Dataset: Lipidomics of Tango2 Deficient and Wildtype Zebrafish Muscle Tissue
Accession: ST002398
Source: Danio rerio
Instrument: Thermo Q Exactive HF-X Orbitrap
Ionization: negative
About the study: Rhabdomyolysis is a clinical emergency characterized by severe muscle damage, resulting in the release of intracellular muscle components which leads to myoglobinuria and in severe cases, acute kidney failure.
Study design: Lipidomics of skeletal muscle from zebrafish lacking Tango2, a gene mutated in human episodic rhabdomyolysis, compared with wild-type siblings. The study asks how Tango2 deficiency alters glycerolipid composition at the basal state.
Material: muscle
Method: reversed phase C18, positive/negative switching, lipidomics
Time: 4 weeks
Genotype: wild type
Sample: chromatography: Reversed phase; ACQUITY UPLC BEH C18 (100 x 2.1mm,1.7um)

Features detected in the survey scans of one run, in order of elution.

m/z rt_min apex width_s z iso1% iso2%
701.5135 14.99 3.0e5 71 - - -
373.0097 14.99 2.5e5 116 - - -
540.7894 14.99 2.2e5 25 - - -
353.0033 14.99 1.8e5 5 - - -
1000.0087 15.01 4.1e5 7 1 98 -
488.1867 15.01 3.5e5 47 - - -
852.5747 15.01 2.7e5 16 - - -
451.0016 15.01 2.2e5 16 - - -
427.0195 15.01 1.7e5 8 - - -
469.0293 15.01 1.6e5 8 - - -
1429.0042 15.03 4.7e5 40 - - -
301.6746 15.03 4.3e5 8 - - -
218.8699 15.03 2.4e5 12 - - -
417.0321 15.03 2.0e5 13 - - -
717.7512 15.06 6.5e5 27 - - -
766.5425 15.06 5.9e5 12 - - -
765.5269 15.06 3.9e5 8 - - -
792.5555 15.06 3.7e5 7 - - -
830.5946 15.06 3.6e5 13 1 68 -
718.5401 15.06 3.3e5 9 - - -
770.5722 15.06 3.0e5 12 - - -
861.6214 15.06 2.7e5 13 - - -
352.8536 15.06 1.9e5 15 - - -
449.0042 15.06 1.7e5 16 - - -
428.9970 15.08 2.3e5 9 - - -
455.0130 15.08 1.8e5 13 - - -
969.9948 15.10 1.1e6 8 1 74 -
532.7997 15.10 3.3e5 88 - - -
367.0344 15.10 3.1e5 134 - - -
461.7925 15.10 2.4e5 23 - - -
432.1226 15.10 1.8e5 12 - - -
1003.2803 15.10 1.6e5 5 - - -
718.7548 15.12 5.3e5 15 - - -
420.9904 15.12 2.8e5 144 - - -
246.9996 15.12 2.4e5 75 - - -
248.9731 15.12 2.3e5 25 - - -
1455.0151 15.15 6.2e5 51 - - -
796.0847 15.15 3.3e5 64 - - -
473.2831 15.15 2.9e5 13 - - -
397.2265 15.15 2.0e5 8 - - -
